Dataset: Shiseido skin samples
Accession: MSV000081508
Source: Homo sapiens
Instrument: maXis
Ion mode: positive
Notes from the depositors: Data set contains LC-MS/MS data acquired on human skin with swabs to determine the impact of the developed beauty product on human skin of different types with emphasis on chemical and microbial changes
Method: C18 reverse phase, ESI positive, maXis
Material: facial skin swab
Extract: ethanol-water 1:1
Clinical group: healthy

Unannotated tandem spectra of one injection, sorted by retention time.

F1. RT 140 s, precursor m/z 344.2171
# ProductMz, intensity
164.069, 10
177.116, 10
227.088, 11
247.995, 10
283.908, 8
284.073, 15
315.040, 10
317.105, 10
321.901, 8
327.200, 100
327.262, 10
331.323, 10
335.137, 9
340.966, 7

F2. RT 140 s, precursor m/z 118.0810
# ProductMz, intensity
118.032, 11
118.084, 100

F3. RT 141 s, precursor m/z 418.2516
# ProductMz, intensity
117.064, 9
145.087, 12
158.079, 12
191.072, 10
195.125, 13
239.144, 9
292.834, 9
351.356, 9
366.879, 10
367.869, 9
379.164, 10
397.022, 13
401.236, 100
402.235, 9

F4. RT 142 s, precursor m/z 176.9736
# ProductMz, intensity
106.998, 64
136.077, 59
150.041, 11
153.001, 67
158.014, 100
159.963, 43
173.984, 14
174.988, 54

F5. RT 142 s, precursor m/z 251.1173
# ProductMz, intensity
121.068, 11
186.936, 7
195.900, 17
198.913, 11
205.072, 12
216.945, 23
229.070, 5
232.972, 11
234.953, 100
239.007, 12
241.933, 5
249.007, 9
249.250, 5

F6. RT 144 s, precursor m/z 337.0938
# ProductMz, intensity
141.157, 38
181.081, 70
199.178, 62
219.072, 83
222.190, 63
233.115, 49
261.145, 52
272.082, 97
294.922, 96
294.963, 46
311.197, 72
313.099, 100
320.086, 88
330.929, 60

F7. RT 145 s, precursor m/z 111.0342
# ProductMz, intensity
77.999, 42
81.081, 8
88.022, 100
96.007, 45
97.022, 18
100.037, 51
105.018, 42

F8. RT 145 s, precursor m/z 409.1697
# ProductMz, intensity
106.026, 53
109.030, 65
249.102, 69
256.879, 71
283.992, 45
315.926, 59
319.228, 80
320.879, 62
329.189, 74
388.891, 68
400.237, 69
406.900, 56
407.194, 100
407.237, 65

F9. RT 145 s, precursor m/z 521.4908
# ProductMz, intensity
176.046, 32
245.042, 31
290.899, 42
343.098, 34
377.467, 33
399.397, 31
400.392, 44
451.501, 38
461.922, 37
491.317, 38
498.978, 39
507.495, 100
508.509, 40
510.006, 39

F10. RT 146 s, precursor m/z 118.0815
# ProductMz, intensity
82.017, 24
118.085, 100

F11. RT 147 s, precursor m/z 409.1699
# ProductMz, intensity
223.930, 69
291.089, 45
301.910, 71
311.024, 77
313.728, 95
334.864, 74
347.305, 82
351.878, 48
361.915, 99
368.885, 50
373.112, 97
381.119, 55
388.883, 47
407.196, 100

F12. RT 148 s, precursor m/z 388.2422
# ProductMz, intensity
133.082, 33
147.067, 9
199.969, 12
241.184, 11
269.141, 11
270.964, 13
283.175, 11
296.844, 14
314.863, 13
325.916, 17
359.239, 11
371.227, 100
372.232, 17
372.872, 9

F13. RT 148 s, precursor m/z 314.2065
# ProductMz, intensity
89.059, 8
103.072, 8
133.087, 12
141.100, 7
147.105, 12
149.057, 11
149.072, 7
177.111, 8
181.053, 11
201.951, 7
258.898, 6
297.190, 100
298.195, 14
299.197, 6

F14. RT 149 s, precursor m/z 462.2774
# ProductMz, intensity
167.034, 20
239.148, 36
247.060, 18
260.908, 18
267.077, 20
277.086, 21
295.178, 18
335.020, 22
368.889, 16
409.956, 25
428.867, 16
445.264, 100
446.273, 37
450.755, 19

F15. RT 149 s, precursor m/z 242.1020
# ProductMz, intensity
123.116, 86
169.121, 62
172.893, 22
176.069, 90
180.036, 78
189.112, 27
190.001, 85
193.039, 83
197.076, 54
199.041, 100
214.062, 97
221.094, 73
223.047, 46
232.930, 72

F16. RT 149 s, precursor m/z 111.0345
# ProductMz, intensity
87.002, 26
88.021, 28
96.512, 35
98.511, 100
99.531, 63

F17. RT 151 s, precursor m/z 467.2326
# ProductMz, intensity
169.131, 63
299.910, 31
361.133, 69
377.119, 87
387.149, 44
393.836, 51
410.828, 47
419.149, 37
422.180, 78
428.875, 57
429.299, 46
430.859, 60
448.859, 78
464.876, 100

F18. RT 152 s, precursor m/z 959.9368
# ProductMz, intensity
231.059, 81
367.922, 80
427.918, 85
476.067, 58
483.192, 92
499.136, 100
529.786, 77
559.435, 75
583.157, 60
744.645, 59
757.108, 67
769.989, 58
829.168, 64
869.273, 72

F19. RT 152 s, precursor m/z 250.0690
# ProductMz, intensity
98.973, 29
115.038, 39
134.051, 34
158.997, 29
174.048, 39
182.998, 31
193.061, 44
201.007, 31
205.036, 29
214.918, 39
219.014, 100
221.050, 86
234.947, 40
241.091, 30

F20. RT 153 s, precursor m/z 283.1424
# ProductMz, intensity
109.101, 100
123.111, 70
156.013, 49
170.061, 82
194.901, 81
201.133, 86
203.045, 96
207.103, 56
263.915, 61
266.144, 48
267.020, 68
267.103, 11
267.142, 11

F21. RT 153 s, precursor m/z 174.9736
# ProductMz, intensity
92.898, 69
101.058, 100
156.961, 59

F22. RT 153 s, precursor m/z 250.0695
# ProductMz, intensity
97.027, 21
107.049, 67
115.036, 63
131.081, 17
133.050, 59
158.995, 20
184.058, 38
185.035, 24
193.061, 100
194.043, 20
201.009, 44
237.025, 43
241.087, 20
242.082, 22

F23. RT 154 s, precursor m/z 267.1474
# ProductMz, intensity
125.110, 47
146.079, 70
155.970, 7
164.942, 100
200.084, 56
205.121, 49
231.141, 34
251.165, 42
265.129, 72

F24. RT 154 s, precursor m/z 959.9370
# ProductMz, intensity
212.116, 68
367.103, 50
385.108, 57
408.470, 58
451.494, 100
485.168, 57
499.150, 52
499.192, 69
500.180, 79
597.944, 52
657.918, 63
737.765, 66
753.657, 55
759.224, 59

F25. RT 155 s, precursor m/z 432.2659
# ProductMz, intensity
133.083, 18
177.113, 9
221.138, 12
222.142, 5
265.162, 4
355.102, 4
415.255, 100
416.255, 20
417.255, 5

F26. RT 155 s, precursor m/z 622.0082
# ProductMz, intensity
173.970, 32
267.943, 28
269.936, 28
371.969, 28
393.970, 44
411.077, 29
413.973, 43
458.009, 30
465.326, 29
475.990, 32
477.988, 100
540.003, 85
558.008, 37
619.816, 30

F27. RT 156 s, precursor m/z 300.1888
# ProductMz, intensity
112.061, 15
144.992, 16
152.059, 21
174.086, 17
184.179, 15
193.137, 100
202.108, 23
216.126, 21
227.111, 21
259.917, 20
267.091, 14
285.067, 19
287.079, 15
290.902, 17

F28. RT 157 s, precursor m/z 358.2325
# ProductMz, intensity
103.075, 10
104.079, 4
133.085, 6
147.102, 14
177.110, 7
191.124, 5
207.109, 5
236.145, 5
237.027, 5
341.217, 100
342.221, 10
349.696, 5

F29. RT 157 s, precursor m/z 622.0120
# ProductMz, intensity
147.112, 28
232.922, 32
247.934, 28
269.934, 28
274.935, 51
393.971, 44
404.852, 33
411.984, 28
413.982, 30
415.988, 36
476.007, 31
477.989, 38
540.006, 100
558.012, 75

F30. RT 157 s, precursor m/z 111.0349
# ProductMz, intensity
82.021, 61
88.038, 100
97.024, 39

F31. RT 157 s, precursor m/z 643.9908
# ProductMz, intensity
289.068, 46
313.075, 33
358.037, 33
363.178, 42
383.972, 41
396.123, 66
446.970, 35
497.442, 59
513.990, 54
537.435, 53
538.600, 100
549.217, 47
571.216, 39
577.287, 42

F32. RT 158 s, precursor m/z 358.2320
# ProductMz, intensity
89.049, 5
103.073, 18
133.084, 12
133.103, 5
147.099, 13
163.071, 5
177.011, 5
177.114, 6
221.134, 10
239.140, 5
283.175, 6
338.906, 6
341.216, 100
342.216, 30

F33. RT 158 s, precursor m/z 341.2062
# ProductMz, intensity
89.056, 16
103.075, 100
133.081, 24
147.098, 18
169.076, 22
177.108, 21
196.972, 17
251.129, 20
253.158, 16
263.059, 22
300.899, 20
309.007, 18
331.076, 19
339.172, 19

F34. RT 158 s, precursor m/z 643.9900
# ProductMz, intensity
267.170, 66
337.045, 89
343.099, 73
370.880, 71
444.054, 71
453.528, 70
492.748, 99
494.290, 71
498.804, 71
506.916, 79
517.047, 77
528.844, 68
529.778, 100
561.544, 75

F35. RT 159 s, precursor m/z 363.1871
# ProductMz, intensity
133.022, 71
181.048, 70
181.085, 59
207.098, 65
230.119, 76
247.035, 63
274.891, 68
291.184, 55
298.168, 52
328.892, 55
334.212, 68
344.394, 100
346.898, 71
361.315, 77

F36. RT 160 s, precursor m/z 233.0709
# ProductMz, intensity
176.988, 93
182.082, 100

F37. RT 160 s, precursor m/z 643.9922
# ProductMz, intensity
297.098, 53
366.436, 62
385.947, 91
447.095, 48
448.262, 100
453.780, 48
486.371, 54
498.204, 61
499.943, 58
521.087, 74
527.621, 65
624.895, 71
634.031, 64
640.684, 62

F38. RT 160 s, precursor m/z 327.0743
# ProductMz, intensity
132.097, 35
163.041, 58
167.152, 27
175.036, 100
181.054, 64
212.868, 30
233.186, 30
233.889, 34
265.149, 35
272.080, 44
295.085, 28
309.072, 36
324.910, 32
325.159, 67

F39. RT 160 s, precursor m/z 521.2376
# ProductMz, intensity
168.984, 26
199.072, 29
242.008, 24
263.914, 33
285.684, 23
288.024, 26
395.898, 24
469.040, 25
478.901, 27
478.993, 25
498.651, 24
498.996, 33
507.506, 100
508.014, 29

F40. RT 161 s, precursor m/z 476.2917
# ProductMz, intensity
89.052, 4
131.076, 6
133.083, 28
153.925, 5
216.125, 8
221.138, 12
239.147, 5
260.112, 9
266.880, 6
415.260, 8
459.278, 100
460.284, 20
461.291, 12
474.230, 14

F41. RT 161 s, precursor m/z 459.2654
# ProductMz, intensity
89.058, 50
133.084, 100
133.122, 12
177.111, 56
178.115, 19
246.139, 14
265.168, 12
283.176, 12
328.214, 11
355.037, 11
371.285, 10
394.200, 10
415.257, 9
457.250, 10

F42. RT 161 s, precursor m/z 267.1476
# ProductMz, intensity
117.072, 4
159.079, 6
161.092, 5
170.072, 12
173.053, 5
173.100, 5
174.069, 5
187.072, 16
199.074, 6
204.948, 5
206.086, 5
249.111, 100
250.110, 14
265.136, 10

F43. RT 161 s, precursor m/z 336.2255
# ProductMz, intensity
156.901, 17
174.070, 18
199.134, 100
200.140, 19
206.045, 14
217.142, 61
218.141, 26
219.148, 21
289.103, 16
294.921, 14
317.297, 22
333.197, 11

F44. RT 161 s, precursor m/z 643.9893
# ProductMz, intensity
227.039, 73
250.910, 91
267.125, 87
269.046, 68
360.185, 81
370.403, 96
388.804, 65
397.122, 73
411.131, 66
536.857, 59
580.196, 59
581.936, 60
586.599, 100
603.006, 70

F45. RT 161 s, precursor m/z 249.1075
# ProductMz, intensity
159.079, 89
161.096, 44
172.089, 38
178.061, 79
185.055, 53
187.075, 100
203.070, 76
207.060, 39
227.102, 100
227.208, 49
230.932, 49
230.991, 50
232.129, 41
233.075, 46

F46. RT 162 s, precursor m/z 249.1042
# ProductMz, intensity
91.052, 28
105.068, 34
159.036, 29
159.084, 100
171.046, 32
171.081, 45
187.075, 69
191.950, 28
204.071, 29
212.921, 28
221.114, 45
230.113, 30
231.101, 40
233.065, 29

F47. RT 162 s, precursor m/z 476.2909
# ProductMz, intensity
90.062, 32
133.083, 27
133.106, 21
204.980, 23
260.112, 34
283.981, 24
286.126, 25
291.994, 35
318.076, 24
323.060, 25
334.168, 23
427.923, 36
459.281, 65
474.233, 100

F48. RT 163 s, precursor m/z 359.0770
# ProductMz, intensity
144.070, 10
175.938, 13
196.027, 11
232.024, 10
243.014, 10
249.110, 29
251.124, 12
271.057, 13
291.027, 15
320.105, 62
321.098, 10
324.193, 10
329.037, 11
329.108, 100

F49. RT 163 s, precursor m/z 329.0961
# ProductMz, intensity
98.976, 16
107.050, 17
158.995, 25
167.074, 53
177.004, 15
183.046, 17
187.073, 39
188.082, 17
195.018, 17
221.091, 15
229.033, 19
230.076, 16
249.113, 45
320.103, 100

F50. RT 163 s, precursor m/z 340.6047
# ProductMz, intensity
98.975, 14
167.068, 12
187.076, 13
200.053, 12
206.067, 15
219.103, 18
221.070, 10
228.068, 10
249.110, 39
253.041, 10
258.094, 11
269.095, 14
320.101, 100
329.107, 44

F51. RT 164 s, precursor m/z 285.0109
# ProductMz, intensity
92.048, 13
95.053, 6
108.044, 27
109.043, 6
156.010, 100
157.016, 5
166.045, 7
212.079, 5
227.005, 8
238.986, 5
266.907, 4
280.023, 5
283.024, 6
283.156, 14

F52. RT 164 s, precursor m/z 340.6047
# ProductMz, intensity
98.973, 96
140.983, 32
205.045, 53
245.008, 33
248.081, 46
249.109, 90
253.987, 32
265.144, 32
269.023, 43
320.098, 100
320.217, 46
320.736, 32
325.111, 38
329.103, 67

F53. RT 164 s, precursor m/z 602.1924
# ProductMz, intensity
171.082, 5
219.104, 6
249.112, 100
250.113, 7
252.131, 8
267.124, 28
268.117, 7
296.085, 5
316.034, 7
457.138, 6
499.167, 6
599.329, 30
600.270, 6
600.328, 20

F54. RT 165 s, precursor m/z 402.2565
# ProductMz, intensity
89.060, 5
103.074, 18
130.051, 4
133.083, 26
147.098, 10
177.110, 4
221.142, 5
327.193, 5
385.243, 100
386.248, 18

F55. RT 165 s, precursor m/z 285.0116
# ProductMz, intensity
83.046, 5
84.956, 10
108.041, 26
125.094, 9
128.974, 5
156.011, 100
157.015, 6
158.006, 9
196.916, 5
202.105, 6
222.926, 6
231.081, 8
236.080, 5
265.912, 7

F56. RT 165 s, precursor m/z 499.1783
# ProductMz, intensity
143.070, 59
145.052, 62
193.045, 59
221.115, 58
357.859, 60
358.367, 87
363.331, 63
369.876, 55
473.736, 78
481.967, 79
494.238, 91
497.192, 98
497.251, 100
497.298, 61

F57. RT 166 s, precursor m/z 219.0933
# ProductMz, intensity
126.016, 26
131.104, 13
176.080, 57
189.088, 100
190.090, 84
200.949, 76

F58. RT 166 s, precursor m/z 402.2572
# ProductMz, intensity
89.066, 10
133.085, 56
147.104, 28
189.001, 14
191.118, 10
234.950, 10
253.160, 11
300.889, 14
310.857, 10
331.222, 11
351.412, 16
371.127, 16
385.190, 11
385.244, 100

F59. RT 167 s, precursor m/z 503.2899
# ProductMz, intensity
89.062, 40
133.084, 83
167.066, 15
177.113, 100
181.056, 21
265.166, 13
279.154, 13
283.175, 28
327.201, 32
345.979, 13
362.987, 13
376.893, 14
459.285, 14
498.484, 17

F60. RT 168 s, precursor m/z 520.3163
# ProductMz, intensity
133.087, 38
134.085, 11
176.040, 14
177.111, 17
309.194, 15
321.948, 12
480.481, 14
494.539, 12
498.484, 14
500.604, 13
503.304, 100
504.318, 32
505.315, 15
507.490, 12
